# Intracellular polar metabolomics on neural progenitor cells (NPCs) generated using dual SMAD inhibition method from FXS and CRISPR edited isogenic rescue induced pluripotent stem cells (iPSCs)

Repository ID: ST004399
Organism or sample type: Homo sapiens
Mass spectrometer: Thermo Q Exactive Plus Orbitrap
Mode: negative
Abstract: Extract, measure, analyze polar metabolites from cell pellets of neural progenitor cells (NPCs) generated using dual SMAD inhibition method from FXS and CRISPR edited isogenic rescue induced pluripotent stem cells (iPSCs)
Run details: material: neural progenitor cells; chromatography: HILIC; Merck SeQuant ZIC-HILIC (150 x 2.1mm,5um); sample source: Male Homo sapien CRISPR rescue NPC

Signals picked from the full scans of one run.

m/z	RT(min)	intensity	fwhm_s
148.051	2.46	1.3e6	10
122.035	2.46	1.2e6	7
82.040	2.46	1.1e6	6
163.061	2.46	1.1e6	10
111.019	2.46	1.0e6	180
136.050	2.46	1.0e6	10
116.906	2.48	1.5e7	11
160.896	2.48	4.1e6	11
164.890	2.48	1.4e6	11
161.045	2.51	9.7e6	13
120.900	2.51	5.1e6	11
172.991	2.51	1.9e6	9
135.044	2.53	5.0e6	23
125.023	2.55	2.9e6	24
124.039	2.55	2.3e6	46
171.011	2.55	1.0e6	13
91.029	2.60	2.4e6	6
133.051	2.60	1.6e6	10
134.035	2.60	1.5e6	16
150.066	2.60	1.2e6	6
94.979	2.63	8.6e6	16
133.051	2.79	1.6e6	20
454.318	2.79	1.1e6	22
129.031	2.82	9.8e5	36
83.024	2.91	3.5e6	30
91.029	2.91	2.3e6	40
134.035	2.91	1.2e6	19
76.969	2.96	2.5e6	47
75.007	2.96	1.4e6	24
101.060	2.96	1.3e6	29
190.054	2.98	1.2e6	30
106.040	3.03	1.4e7	9
82.040	3.03	1.1e6	40
126.935	3.10	2.4e6	4
121.028	3.13	2.1e6	17
82.945	3.15	2.4e6	6
133.051	3.15	1.3e6	11
353.049	3.17	1.9e6	13
128.932	3.20	6.6e6	11
82.945	3.22	3.8e6	10
84.942	3.22	2.5e6	13
76.969	3.24	2.7e6	19
134.046	3.27	5.1e7	141
129.031	3.27	9.2e5	31
161.045	3.29	9.5e6	36
75.007	3.29	1.4e6	16
106.040	3.32	1.8e7	13
113.023	3.32	1.7e6	59
107.035	3.36	1.1e7	19
145.051	3.36	4.3e6	10
91.029	3.36	2.6e6	4
157.051	3.36	1.9e6	9
133.051	3.36	1.8e6	10
134.035	3.36	1.7e6	9
107.035	3.46	8.5e6	26
133.051	3.48	1.4e6	11
91.029	3.55	1.9e6	20
134.035	3.55	1.4e6	16
154.946	3.60	2.2e6	70
137.034	3.62	1.2e6	31
133.991	3.67	1.6e6	14
80.964	3.70	9.4e5	64
168.066	3.77	1.8e6	14
132.056	3.86	4.1e6	36
91.029	3.86	2.3e6	11
118.040	3.86	2.0e6	10
120.056	3.86	1.9e6	10
130.040	3.86	1.8e6	9
121.051	3.86	1.8e6	11
134.035	3.86	1.6e6	10
133.051	3.86	1.6e6	21
148.051	3.86	1.6e6	10
105.045	3.86	1.4e6	11
123.055	3.86	1.3e6	140
107.043	3.86	1.0e6	11
94.979	3.91	1.0e7	81
161.045	3.93	9.1e6	14
192.033	3.98	1.2e6	19
232.924	4.05	1.1e6	90
161.045	4.08	8.7e6	6
83.024	4.10	4.3e6	13
113.023	4.10	1.6e6	9
134.035	4.10	1.4e6	17
133.051	4.12	1.4e6	9
94.979	4.17	1.0e7	9
172.957	4.17	5.3e6	108
154.946	4.17	2.2e6	39
106.040	4.22	1.2e7	6
87.007	4.22	1.3e6	36
134.035	4.29	1.4e6	6
92.974	4.29	1.4e6	14
106.040	4.32	1.6e7	11
161.045	4.32	9.6e6	26
107.035	4.32	8.8e6	31
124.039	4.32	3.2e6	41
125.023	4.32	2.9e6	107
171.067	4.32	1.6e6	48
133.051	4.32	1.5e6	14
136.050	4.32	1.3e6	20
122.035	4.32	1.3e6	44
